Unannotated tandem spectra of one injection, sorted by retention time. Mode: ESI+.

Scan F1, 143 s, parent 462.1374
MZ: 113.0593 | h: 18
MZ: 127.0221 | h: 14
MZ: 131.0622 | h: 14
MZ: 136.0513 | h: 100
MZ: 137.0576 | h: 31
MZ: 155.0347 | h: 11
MZ: 161.0979 | h: 17
MZ: 195.0692 | h: 18
MZ: 216.0798 | h: 12
MZ: 227.0876 | h: 12
MZ: 228.0982 | h: 11
MZ: 229.0389 | h: 14
MZ: 232.1242 | h: 12
MZ: 234.1059 | h: 15
MZ: 247.1174 | h: 17
MZ: 283.1121 | h: 13
MZ: 315.0978 | h: 13
MZ: 318.0937 | h: 12
MZ: 339.0040 | h: 12
MZ: 341.2330 | h: 13
MZ: 379.1971 | h: 12
MZ: 387.1037 | h: 14

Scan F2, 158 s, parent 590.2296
MZ: 84.0282 | h: 14
MZ: 95.0492 | h: 15
MZ: 102.0429 | h: 26
MZ: 126.0270 | h: 16
MZ: 158.0390 | h: 76
MZ: 183.1027 | h: 15
MZ: 197.1321 | h: 17
MZ: 203.0512 | h: 17
MZ: 215.1433 | h: 14
MZ: 227.0591 | h: 21
MZ: 245.0722 | h: 100
MZ: 255.0932 | h: 16
MZ: 264.0639 | h: 14
MZ: 280.1345 | h: 14
MZ: 287.0838 | h: 36
MZ: 295.1482 | h: 15
MZ: 302.1424 | h: 15
MZ: 342.1333 | h: 15
MZ: 357.1117 | h: 14
MZ: 385.7907 | h: 15
MZ: 402.1161 | h: 26
MZ: 554.2493 | h: 15

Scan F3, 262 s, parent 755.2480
MZ: 86.0891 | h: 20
MZ: 118.0621 | h: 19
MZ: 197.0653 | h: 19
MZ: 201.1237 | h: 20
MZ: 213.0854 | h: 21
MZ: 284.1363 | h: 20
MZ: 299.1222 | h: 19
MZ: 345.1400 | h: 20
MZ: 352.2469 | h: 22
MZ: 365.1881 | h: 19
MZ: 373.2321 | h: 21
MZ: 393.2237 | h: 26
MZ: 394.2314 | h: 28
MZ: 395.2394 | h: 33
MZ: 396.1557 | h: 19
MZ: 397.1014 | h: 100
MZ: 397.2206 | h: 19
MZ: 399.2144 | h: 21
MZ: 401.2556 | h: 19
MZ: 445.2366 | h: 20
MZ: 461.2158 | h: 20
MZ: 476.2005 | h: 19

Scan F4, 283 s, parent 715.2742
MZ: 105.0955 | h: 14
MZ: 137.0504 | h: 21
MZ: 145.0205 | h: 25
MZ: 149.0826 | h: 12
MZ: 163.0667 | h: 13
MZ: 177.0470 | h: 100
MZ: 178.0503 | h: 20
MZ: 207.0532 | h: 12
MZ: 217.0834 | h: 12
MZ: 247.1232 | h: 13
MZ: 341.9819 | h: 11
MZ: 361.1951 | h: 23
MZ: 364.2177 | h: 17
MZ: 367.2648 | h: 14
MZ: 368.1462 | h: 13
MZ: 375.2136 | h: 25
MZ: 381.2340 | h: 20
MZ: 392.2002 | h: 19
MZ: 393.1771 | h: 15
MZ: 403.2327 | h: 12
MZ: 421.2245 | h: 11
MZ: 521.2206 | h: 14

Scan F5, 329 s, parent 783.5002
MZ: 389.2323 | h: 4
MZ: 391.2434 | h: 30
MZ: 392.2452 | h: 11
MZ: 405.2191 | h: 7
MZ: 407.2423 | h: 4
MZ: 411.1414 | h: 6
MZ: 413.1892 | h: 5
MZ: 413.2254 | h: 7
MZ: 414.2361 | h: 9
MZ: 415.2442 | h: 100
MZ: 415.3108 | h: 5
MZ: 416.2467 | h: 18
MZ: 431.2109 | h: 4

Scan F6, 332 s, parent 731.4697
MZ: 197.0761 | h: 7
MZ: 217.1174 | h: 5
MZ: 301.2134 | h: 6
MZ: 358.2000 | h: 5
MZ: 359.2105 | h: 4
MZ: 361.1947 | h: 5
MZ: 363.2109 | h: 100
MZ: 364.2152 | h: 15
MZ: 365.2244 | h: 6
MZ: 373.1946 | h: 11
MZ: 374.2056 | h: 5
MZ: 377.2295 | h: 12
MZ: 381.1949 | h: 5
MZ: 389.2326 | h: 8
MZ: 390.2318 | h: 5
MZ: 391.2424 | h: 94
MZ: 392.2468 | h: 25
MZ: 393.2498 | h: 6
MZ: 399.2081 | h: 5
MZ: 405.2555 | h: 6
MZ: 415.2448 | h: 4

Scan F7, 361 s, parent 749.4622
MZ: 345.1964 | h: 4
MZ: 349.2332 | h: 5
MZ: 355.1862 | h: 8
MZ: 359.2149 | h: 27
MZ: 381.2041 | h: 4
MZ: 383.2166 | h: 16
MZ: 384.2186 | h: 10
MZ: 387.2126 | h: 11
MZ: 388.2184 | h: 4
MZ: 389.2276 | h: 51
MZ: 390.2305 | h: 12
MZ: 393.2024 | h: 4
MZ: 409.2035 | h: 4
MZ: 411.2114 | h: 27
MZ: 412.2101 | h: 8
MZ: 413.2290 | h: 100
MZ: 414.2306 | h: 18
MZ: 415.2431 | h: 23
MZ: 416.2398 | h: 6
MZ: 417.2350 | h: 6
MZ: 417.2599 | h: 4

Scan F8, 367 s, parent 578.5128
MZ: 81.0621 | h: 8
MZ: 100.1058 | h: 7
MZ: 113.0508 | h: 11
MZ: 147.1086 | h: 7
MZ: 149.1240 | h: 9
MZ: 172.0547 | h: 11
MZ: 175.0718 | h: 7
MZ: 217.0104 | h: 8
MZ: 222.0618 | h: 9
MZ: 242.2793 | h: 100
MZ: 243.2831 | h: 24
MZ: 257.0760 | h: 9
MZ: 270.0769 | h: 7
MZ: 289.1747 | h: 12
MZ: 309.2148 | h: 7
MZ: 349.2440 | h: 7
MZ: 357.2091 | h: 7
MZ: 357.2392 | h: 9
MZ: 361.2254 | h: 8
MZ: 368.2220 | h: 9
MZ: 393.1893 | h: 9
MZ: 527.2965 | h: 8

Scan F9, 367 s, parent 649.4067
MZ: 179.0606 | h: 10
MZ: 197.0369 | h: 4
MZ: 242.2782 | h: 11
MZ: 313.1753 | h: 19
MZ: 314.1790 | h: 8
MZ: 338.0965 | h: 4
MZ: 357.1963 | h: 7
MZ: 359.2173 | h: 100
MZ: 360.2195 | h: 21
MZ: 361.2296 | h: 11
MZ: 362.2348 | h: 4
MZ: 383.2176 | h: 7

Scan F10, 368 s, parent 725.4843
MZ: 175.2085 | h: 5
MZ: 302.2132 | h: 6
MZ: 329.2078 | h: 6
MZ: 357.1971 | h: 6
MZ: 359.2182 | h: 36
MZ: 360.2169 | h: 19
MZ: 361.2307 | h: 19
MZ: 362.2377 | h: 6
MZ: 365.2236 | h: 11
MZ: 371.2146 | h: 8
MZ: 383.2142 | h: 18
MZ: 384.2201 | h: 17
MZ: 385.2318 | h: 20
MZ: 386.2376 | h: 16
MZ: 387.2076 | h: 17
MZ: 387.2372 | h: 9
MZ: 389.2276 | h: 100
MZ: 389.2586 | h: 35
MZ: 390.2297 | h: 17
MZ: 391.2456 | h: 17
MZ: 392.2468 | h: 7
MZ: 413.2326 | h: 10

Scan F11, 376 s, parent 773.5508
MZ: 389.2237 | h: 11
MZ: 389.2643 | h: 100
MZ: 390.2679 | h: 29
MZ: 391.2584 | h: 5
MZ: 405.2383 | h: 9
MZ: 407.2740 | h: 12
MZ: 445.2896 | h: 5

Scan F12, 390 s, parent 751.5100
MZ: 167.0615 | h: 11
MZ: 207.0920 | h: 11
MZ: 225.1087 | h: 9
MZ: 243.1336 | h: 10
MZ: 249.1371 | h: 10
MZ: 317.2079 | h: 10
MZ: 343.0788 | h: 10
MZ: 353.1483 | h: 9
MZ: 367.2221 | h: 12
MZ: 385.1935 | h: 9
MZ: 385.2548 | h: 9
MZ: 387.2158 | h: 31
MZ: 387.2475 | h: 100
MZ: 388.2495 | h: 26
MZ: 389.2598 | h: 46
MZ: 397.1768 | h: 9
MZ: 411.2471 | h: 29
MZ: 413.2565 | h: 10
MZ: 429.1809 | h: 10
MZ: 431.2709 | h: 14
MZ: 448.3029 | h: 10
MZ: 713.3772 | h: 11

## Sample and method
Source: Porites
Acquired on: maXis
Study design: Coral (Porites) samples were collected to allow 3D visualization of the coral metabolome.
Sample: material: coral tissue
Dataset: 3D Coral Metabolomics
